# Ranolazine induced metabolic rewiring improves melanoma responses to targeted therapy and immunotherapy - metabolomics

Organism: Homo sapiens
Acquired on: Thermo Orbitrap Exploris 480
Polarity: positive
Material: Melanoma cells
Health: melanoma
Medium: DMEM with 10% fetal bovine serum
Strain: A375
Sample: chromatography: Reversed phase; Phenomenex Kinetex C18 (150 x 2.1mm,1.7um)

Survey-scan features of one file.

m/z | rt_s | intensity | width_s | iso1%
280.092 | 39 | 9.3e6 | 1 | -
206.894 | 39 | 7.6e6 | 1 | -
208.891 | 39 | 4.6e6 | 1 | -
296.066 | 39 | 4.1e6 | 1 | -
96.922 | 39 | 3.4e6 | 1 | -
324.808 | 39 | 2.1e6 | 1 | -
382.767 | 39 | 1.9e6 | 1 | -
322.811 | 39 | 1.7e6 | 1 | -
222.868 | 39 | 1.6e6 | 1 | -
302.829 | 39 | 1.2e6 | 1 | -
80.948 | 39 | 2.1e7 | 2 | -
164.930 | 39 | 1.6e7 | 2 | -
82.945 | 39 | 7.4e6 | 2 | -
256.821 | 39 | 7.2e6 | 1 | -
254.824 | 39 | 5.8e6 | 1 | -
222.889 | 39 | 5.7e6 | 1 | -
314.779 | 39 | 4.2e6 | 1 | -
280.847 | 39 | 4.1e6 | 2 | -
258.818 | 39 | 3.6e6 | 1 | -
372.738 | 39 | 3.4e6 | 1 | -
138.907 | 39 | 3.3e6 | 1 | -
198.862 | 39 | 3.1e6 | 1 | -
196.865 | 39 | 3.0e6 | 1 | -
316.776 | 39 | 2.8e6 | 1 | -
430.697 | 39 | 2.8e6 | 1 | -
432.694 | 39 | 2.6e6 | 1 | -
374.735 | 39 | 2.6e6 | 1 | -
312.782 | 39 | 2.5e6 | 1 | -
282.844 | 39 | 2.5e6 | 2 | -
180.904 | 39 | 2.4e6 | 3 | -
338.806 | 39 | 2.4e6 | 2 | -
340.803 | 39 | 2.2e6 | 1 | -
140.904 | 39 | 2.1e6 | 2 | -
224.886 | 39 | 2.1e6 | 3 | -
370.741 | 39 | 2.0e6 | 1 | -
456.720 | 39 | 1.8e6 | 1 | -
398.762 | 39 | 1.8e6 | 2 | -
490.652 | 39 | 1.7e6 | 1 | -
396.764 | 39 | 1.5e6 | 1 | -
488.655 | 39 | 1.4e6 | 1 | -
458.717 | 39 | 1.3e6 | 1 | -
434.691 | 39 | 1.3e6 | 1 | -
428.700 | 39 | 1.3e6 | 1 | -
454.723 | 39 | 1.2e6 | 1 | -
184.073 | 40 | 3.9e7 | 1 | -
90.055 | 40 | 1.5e6 | 2 | -
258.865 | 40 | 1.5e6 | 2 | -
147.076 | 40 | 1.4e6 | 1 | -
148.060 | 40 | 9.1e6 | 1 | 5
137.071 | 40 | 8.0e6 | 1 | 7
258.110 | 40 | 6.7e6 | 1 | 9
192.024 | 40 | 3.6e6 | 1 | 5
132.076 | 40 | 1.9e6 | 1 | -
214.006 | 40 | 1.9e6 | 1 | -
120.066 | 40 | 1.5e6 | 1 | -
271.965 | 40 | 1.4e6 | 1 | -
130.050 | 40 | 1.3e6 | 1 | -
105.110 | 40 | 1.2e6 | 1 | -
212.043 | 40 | 1.6e6 | 2 | -
311.983 | 40 | 1.3e6 | 2 | -
133.080 | 40 | 1.9e6 | 1 | 10
118.086 | 40 | 1.6e6 | 2 | -
332.562 | 41 | 1.6e6 | 1 | -
116.071 | 41 | 1.0e7 | 1 | 6
308.091 | 42 | 6.5e7 | 1 | 11
132.102 | 42 | 3.0e7 | 1 | 7
330.073 | 42 | 2.6e7 | 1 | 11
352.055 | 42 | 9.9e6 | 1 | 10
182.081 | 42 | 8.1e6 | 1 | -
148.043 | 42 | 6.5e6 | 1 | -
374.037 | 42 | 5.5e6 | 1 | -
86.097 | 42 | 5.1e6 | 1 | -
170.081 | 42 | 4.0e6 | 1 | -
72.081 | 42 | 2.7e6 | 1 | -
450.032 | 42 | 2.1e6 | 1 | -
198.037 | 42 | 2.0e6 | 1 | -
215.016 | 42 | 1.9e6 | 1 | -
472.014 | 42 | 1.9e6 | 1 | -
205.126 | 42 | 1.8e6 | 1 | -
431.996 | 42 | 1.4e6 | 1 | -
493.996 | 42 | 1.4e6 | 1 | -
166.053 | 42 | 1.3e6 | 1 | -
173.078 | 42 | 1.5e6 | 1 | -
164.930 | 42 | 1.3e7 | 3 | -
142.948 | 42 | 8.3e6 | 6 | -
222.889 | 42 | 4.3e6 | 2 | -
282.844 | 42 | 1.8e6 | 2 | -
338.806 | 42 | 1.4e6 | 2 | -
340.803 | 42 | 1.3e6 | 2 | -
258.818 | 42 | 1.2e6 | 2 | -
280.847 | 43 | 2.8e6 | 2 | -
314.779 | 43 | 1.5e6 | 2 | -
98.984 | 43 | 1.1e7 | 1 | -
342.847 | 43 | 1.4e6 | 2 | -
320.866 | 43 | 1.2e6 | 3 | -
80.948 | 43 | 7.7e6 | 1 | -
98.984 | 43 | 1.6e7 | 1 | -
262.907 | 43 | 3.8e6 | 3 | -
98.984 | 44 | 1.8e7 | 1 | -
258.110 | 45 | 2.7e6 | 2 | -
98.984 | 45 | 2.3e7 | 3 | -
212.043 | 45 | 1.3e6 | 3 | -
112.112 | 45 | 2.9e6 | 1 | 8
98.984 | 46 | 2.7e7 | 2 | -
308.091 | 46 | 2.6e7 | 2 | 10
159.113 | 46 | 1.5e6 | 7 | -
182.081 | 46 | 4.2e6 | 2 | 10
404.236 | 46 | 1.9e6 | 87 | 14
166.053 | 46 | 1.5e6 | 2 | 6
148.043 | 46 | 4.2e6 | 2 | 5
166.086 | 46 | 2.4e6 | 4 | -
220.118 | 46 | 1.6e6 | 3 | 9
176.055 | 46 | 1.5e6 | 2 | 6
89.507 | 47 | 2.2e6 | 2 | -
98.512 | 47 | 3.2e6 | 2 | -
172.956 | 47 | 1.6e6 | 6 | 4
132.102 | 48 | 9.6e6 | 2 | -
89.507 | 48 | 5.1e6 | 1 | -
132.102 | 49 | 9.7e6 | 3 | -
308.091 | 51 | 1.0e7 | 3 | 11
132.102 | 52 | 1.2e7 | 2 | -
89.507 | 53 | 5.7e6 | 2 | -
98.512 | 53 | 5.8e6 | 3 | -
86.097 | 53 | 1.9e6 | 12 | 4
132.102 | 54 | 1.1e7 | 3 | 7
90.526 | 54 | 1.7e6 | 9 | -
182.081 | 55 | 2.0e6 | 6 | 10
98.512 | 56 | 6.1e6 | 4 | -
89.507 | 56 | 5.7e6 | 2 | -
110.020 | 62 | 2.3e6 | 16 | -
98.512 | 62 | 6.5e6 | 1 | -
166.086 | 63 | 2.3e6 | 1 | -
89.507 | 66 | 7.0e6 | 2 | -
110.020 | 66 | 2.6e6 | 12 | -
81.521 | 66 | 1.7e6 | 27 | -
182.985 | 68 | 1.6e6 | 24 | -
98.512 | 69 | 6.8e6 | 8 | -
89.507 | 69 | 7.1e6 | 1 | -
98.512 | 69 | 6.7e6 | 1 | -
159.113 | 70 | 1.8e6 | 29 | -
89.507 | 71 | 7.2e6 | 3 | -
182.985 | 73 | 1.7e6 | 4 | -
141.959 | 73 | 1.7e6 | 27 | -
89.507 | 75 | 6.7e6 | 1 | -
98.512 | 75 | 6.7e6 | 4 | -
98.512 | 79 | 6.9e6 | 3 | -
89.507 | 82 | 6.6e6 | 2 | -
98.512 | 82 | 6.4e6 | 1 | -
81.521 | 82 | 1.7e6 | 14 | -
89.507 | 83 | 6.7e6 | 2 | -
98.512 | 83 | 6.8e6 | 2 | -
89.507 | 84 | 6.7e6 | 1 | -
98.512 | 84 | 6.7e6 | 1 | -
90.526 | 84 | 2.1e6 | 33 | -
141.959 | 84 | 1.8e6 | 14 | -
89.507 | 84 | 6.6e6 | 2 | -
89.507 | 86 | 6.5e6 | 1 | -
98.512 | 86 | 6.8e6 | 4 | -
166.086 | 86 | 6.3e6 | 23 | 10
159.113 | 86 | 1.7e6 | 14 | -
98.512 | 87 | 6.9e6 | 2 | -
182.985 | 88 | 1.8e6 | 14 | 6
98.512 | 90 | 6.6e6 | 2 | -
89.507 | 91 | 6.9e6 | 3 | -
98.512 | 91 | 6.9e6 | 1 | -
98.512 | 92 | 6.7e6 | 4 | -
131.118 | 92 | 1.3e6 | 65 | -
89.507 | 93 | 6.6e6 | 1 | -
89.507 | 95 | 6.5e6 | 2 | -
182.985 | 95 | 1.8e6 | 32 | -
159.113 | 95 | 1.7e6 | 33 | -
89.507 | 96 | 6.2e6 | 2 | -
98.512 | 97 | 6.7e6 | 2 | -
89.507 | 97 | 6.6e6 | 3 | -
98.512 | 97 | 6.4e6 | 1 | -
98.512 | 101 | 6.1e6 | 2 | -
98.512 | 102 | 6.5e6 | 1 | -
220.118 | 104 | 2.5e6 | 2 | 9
89.507 | 105 | 6.4e6 | 4 | -
110.020 | 105 | 3.6e6 | 1 | -
80.050 | 105 | 3.3e6 | 7 | -
89.507 | 106 | 6.0e6 | 1 | -
98.512 | 106 | 6.7e6 | 3 | -
89.507 | 106 | 6.6e6 | 1 | -
239.149 | 106 | 1.4e6 | 1 | 12
205.097 | 106 | 2.7e7 | 1 | 12
188.071 | 106 | 1.8e7 | 1 | 12
113.964 | 106 | 1.9e6 | 73 | -
246.170 | 107 | 1.2e6 | 1 | 11
89.507 | 108 | 5.8e6 | 4 | -
98.512 | 108 | 6.4e6 | 7 | -
110.020 | 108 | 4.9e6 | 4 | -
241.204 | 109 | 3.7e6 | 2 | 33
80.050 | 110 | 4.3e6 | 4 | -
215.125 | 110 | 1.9e6 | 2 | 9
110.020 | 110 | 6.4e6 | 2 | -
425.215 | 110 | 2.0e6 | 15 | -
89.507 | 110 | 4.8e6 | 1 | -
342.264 | 111 | 5.7e6 | 1 | 20
80.050 | 111 | 5.0e6 | 1 | -
112.018 | 111 | 1.6e6 | 4 | -
89.507 | 111 | 4.7e6 | 2 | -
80.050 | 112 | 5.5e6 | 1 | -
111.020 | 112 | 3.8e6 | 4 | -
172.133 | 112 | 2.6e6 | 82 | 10
80.050 | 113 | 5.5e6 | 2 | -
273.167 | 113 | 1.7e6 | 2 | 12
251.185 | 113 | 1.4e6 | 2 | 13
80.050 | 114 | 6.0e6 | 1 | -
115.075 | 114 | 1.5e6 | 1 | -
246.243 | 114 | 2.3e6 | 1 | 14
110.020 | 114 | 6.9e6 | 5 | -
80.050 | 114 | 6.6e6 | 1 | -
202.217 | 114 | 1.3e6 | 1 | 14
403.233 | 114 | 8.7e6 | 88 | -
115.076 | 114 | 1.4e6 | 2 | 7
89.507 | 116 | 4.1e6 | 3 | -
109.101 | 116 | 1.4e6 | 2 | 8
185.115 | 116 | 2.1e6 | 2 | 9
163.133 | 116 | 1.8e6 | 2 | 8
110.020 | 117 | 8.6e6 | 4 | -
274.274 | 118 | 8.8e6 | 1 | 18
230.248 | 119 | 5.3e6 | 2 | 15
80.050 | 119 | 9.7e6 | 2 | -
89.507 | 119 | 4.5e6 | 4 | -
98.512 | 119 | 3.5e6 | 8 | -
154.990 | 119 | 1.9e6 | 34 | -
405.285 | 119 | 1.9e6 | 2 | 20
244.191 | 119 | 1.8e6 | 2 | 13
226.180 | 119 | 1.5e6 | 2 | 13
288.253 | 119 | 1.2e6 | 2 | 18
427.267 | 119 | 3.4e6 | 2 | 24
387.274 | 119 | 1.8e6 | 2 | 24
85.076 | 119 | 1.2e6 | 1 | -
272.258 | 120 | 2.2e6 | 2 | 16
110.020 | 120 | 9.4e6 | 4 | -
80.050 | 120 | 1.0e7 | 2 | -
359.149 | 121 | 2.5e8 | 2 | 22
381.131 | 121 | 1.3e8 | 2 | 23
739.273 | 121 | 2.8e7 | 2 | 47
165.076 | 121 | 2.0e7 | 1 | 6
341.138 | 121 | 1.9e7 | 2 | 21
253.107 | 121 | 1.4e7 | 2 | 11
147.065 | 121 | 9.4e6 | 2 | 6
397.105 | 121 | 9.3e6 | 2 | 22
703.575 | 121 | 7.0e6 | 11 | 46
565.179 | 121 | 5.6e6 | 2 | 63
402.191 | 121 | 4.1e6 | 3 | 24
271.118 | 121 | 3.7e6 | 2 | 18
251.091 | 121 | 3.2e6 | 2 | 13
227.551 | 121 | 2.3e6 | 3 | 28
82.142 | 121 | 1.5e6 | 2 | -
755.247 | 121 | 1.5e6 | 2 | 55
183.086 | 121 | 1.4e6 | 2 | -
376.175 | 121 | 2.3e8 | 2 | 22
447.180 | 121 | 7.6e7 | 1 | 30
734.317 | 121 | 3.3e7 | 2 | 45
438.191 | 121 | 8.1e6 | 2 | 31
744.251 | 121 | 5.7e6 | 2 | 88
91.054 | 121 | 5.1e6 | 2 | 5
235.096 | 121 | 4.0e6 | 2 | 18
386.108 | 121 | 3.7e6 | 2 | 48
267.086 | 121 | 3.2e6 | 2 | 13
404.207 | 121 | 2.5e6 | 2 | 24
81.591 | 121 | 1.8e6 | 2 | -
227.408 | 121 | 1.4e6 | 1 | -
343.296 | 122 | 1.4e6 | 2 | 19
248.064 | 122 | 2.0e6 | 3 | -
295.227 | 122 | 1.9e6 | 2 | 17
80.050 | 123 | 1.1e7 | 1 | -
707.542 | 123 | 1.4e6 | 12 | -
110.020 | 123 | 8.9e6 | 1 | -
331.248 | 123 | 4.4e6 | 2 | 23
299.110 | 123 | 3.5e6 | 2 | 12
277.128 | 123 | 3.2e6 | 2 | 12
427.267 | 123 | 2.7e6 | 1 | -
405.285 | 123 | 1.6e6 | 2 | 22
98.512 | 123 | 3.3e6 | 19 | -
343.286 | 123 | 1.3e6 | 9 | -
110.020 | 124 | 9.2e6 | 2 | -
89.507 | 124 | 4.5e6 | 3 | -
228.269 | 124 | 2.9e6 | 4 | 15
228.196 | 124 | 2.0e6 | 1 | -
228.196 | 125 | 5.9e6 | 2 | 14
110.020 | 126 | 1.0e7 | 1 | -
85.076 | 126 | 1.8e6 | 2 | 5
163.112 | 126 | 2.2e6 | 1 | 12
732.554 | 126 | 1.2e7 | 11 | 47
758.570 | 126 | 1.1e7 | 11 | 47
110.020 | 126 | 9.9e6 | 3 | 1
760.586 | 126 | 8.3e6 | 11 | 46
300.290 | 126 | 8.1e6 | 2 | 19
784.586 | 126 | 4.1e6 | 11 | 46
706.539 | 126 | 3.6e6 | 11 | -
746.570 | 126 | 3.6e6 | 11 | 42
808.585 | 126 | 3.2e6 | 10 | 49
282.279 | 126 | 2.9e6 | 2 | 18
786.601 | 126 | 2.8e6 | 10 | 46
782.570 | 126 | 2.7e6 | 11 | 50
772.585 | 126 | 1.9e6 | 11 | 45
730.539 | 126 | 1.8e6 | 12 | 44
756.554 | 126 | 1.7e6 | 11 | 46
810.602 | 126 | 1.6e6 | 10 | 50
744.554 | 126 | 1.5e6 | 12 | 49
806.570 | 126 | 1.5e6 | 11 | 60
704.523 | 126 | 1.3e6 | 11 | 45
331.248 | 127 | 3.4e6 | 2 | 21
89.507 | 127 | 4.3e6 | 2 | -
80.050 | 127 | 1.6e7 | 1 | -
80.050 | 128 | 1.5e7 | 3 | -
89.507 | 128 | 4.1e6 | 2 | -
85.076 | 128 | 2.3e6 | 1 | -
113.071 | 128 | 2.0e6 | 1 | -
158.154 | 129 | 4.7e6 | 2 | 9
80.050 | 129 | 1.4e7 | 1 | -
83.060 | 129 | 3.2e6 | 1 | 2
85.076 | 129 | 3.1e6 | 2 | -
113.071 | 129 | 2.9e6 | 2 | -
124.087 | 129 | 2.0e6 | 2 | -
140.082 | 129 | 1.2e6 | 3 | -
89.507 | 130 | 3.5e6 | 2 | -
83.060 | 130 | 2.6e6 | 1 | -
80.050 | 131 | 1.8e7 | 2 | -
490.080 | 131 | 1.9e6 | 1 | 24
80.050 | 132 | 1.6e7 | 1 | -
110.020 | 133 | 7.3e6 | 2 | -
89.507 | 134 | 3.6e6 | 3 | -
80.050 | 134 | 2.0e7 | 4 | 6
80.050 | 135 | 2.0e7 | 1 | 6
80.050 | 136 | 2.0e7 | 1 | -
182.985 | 136 | 1.7e6 | 15 | -
80.050 | 136 | 2.1e7 | 1 | -
80.050 | 137 | 2.1e7 | 1 | -
80.050 | 137 | 2.6e7 | 2 | -
110.020 | 137 | 1.0e7 | 2 | -
89.507 | 137 | 4.3e6 | 2 | -
111.020 | 137 | 2.0e6 | 29 | -
110.020 | 138 | 1.0e7 | 3 | 0
80.050 | 138 | 2.4e7 | 1 | -
89.507 | 138 | 4.1e6 | 2 | -
83.060 | 139 | 3.5e6 | 3 | 3
85.076 | 139 | 3.4e6 | 3 | -
124.087 | 139 | 2.9e6 | 2 | 7
99.055 | 139 | 1.3e6 | 2 | -
80.050 | 139 | 2.3e7 | 2 | -
113.071 | 139 | 2.7e6 | 2 | 5
80.050 | 140 | 2.3e7 | 2 | -
80.050 | 140 | 2.4e7 | 1 | -
395.363 | 141 | 2.7e6 | 2 | 26
89.507 | 141 | 4.0e6 | 1 | -
110.020 | 142 | 9.1e6 | 1 | 0
154.990 | 142 | 1.4e6 | 26 | 5
113.071 | 142 | 3.4e6 | 1 | 5
99.055 | 142 | 1.8e6 | 1 | -
110.020 | 142 | 7.5e6 | 1 | -
80.050 | 143 | 2.4e7 | 1 | -
113.071 | 143 | 2.3e6 | 2 | -
83.060 | 143 | 2.2e6 | 2 | -
85.076 | 143 | 1.7e6 | 1 | -
99.055 | 143 | 1.2e6 | 2 | -
399.251 | 143 | 1.9e6 | 2 | 20
89.507 | 144 | 3.0e6 | 2 | -
80.050 | 144 | 2.4e7 | 2 | -
85.076 | 144 | 1.8e6 | 1 | -
89.507 | 145 | 2.7e6 | 1 | -
80.050 | 145 | 3.0e7 | 2 | -
110.020 | 145 | 8.7e6 | 1 | -
279.159 | 145 | 1.6e6 | 1 | 18
110.020 | 146 | 8.8e6 | 4 | -
144.982 | 146 | 1.4e6 | 16 | -
395.277 | 146 | 1.3e6 | 3 | -
124.087 | 146 | 3.5e6 | 3 | 7
140.082 | 146 | 1.3e6 | 3 | 8
80.050 | 147 | 2.8e7 | 2 | -
89.507 | 147 | 2.9e6 | 1 | -
81.045 | 147 | 2.6e6 | 2 | -
80.050 | 149 | 3.2e7 | 1 | 6
110.020 | 149 | 7.6e6 | 1 | -
80.050 | 150 | 2.8e7 | 2 | -
85.076 | 150 | 2.4e6 | 1 | -
83.060 | 150 | 2.4e6 | 1 | -
113.071 | 150 | 2.3e6 | 1 | -
99.055 | 150 | 1.3e6 | 1 | -
80.050 | 150 | 2.9e7 | 2 | -
80.050 | 151 | 3.0e7 | 3 | 0
110.020 | 151 | 8.1e6 | 3 | 0
85.076 | 151 | 2.7e6 | 4 | -
83.061 | 151 | 2.2e6 | 1 | -
113.071 | 151 | 1.5e6 | 1 | -
80.050 | 151 | 2.6e7 | 1 | 0
89.507 | 151 | 2.6e6 | 2 | -
89.507 | 152 | 2.8e6 | 1 | -
80.050 | 153 | 2.8e7 | 2 | -
220.116 | 154 | 1.2e6 | 2 | 21
80.050 | 155 | 3.0e7 | 1 | -
85.076 | 156 | 1.4e6 | 1 | -
80.050 | 156 | 3.1e7 | 1 | -
110.020 | 157 | 6.1e6 | 4 | -
89.507 | 157 | 2.7e6 | 2 | -
113.071 | 157 | 4.0e6 | 1 | 5
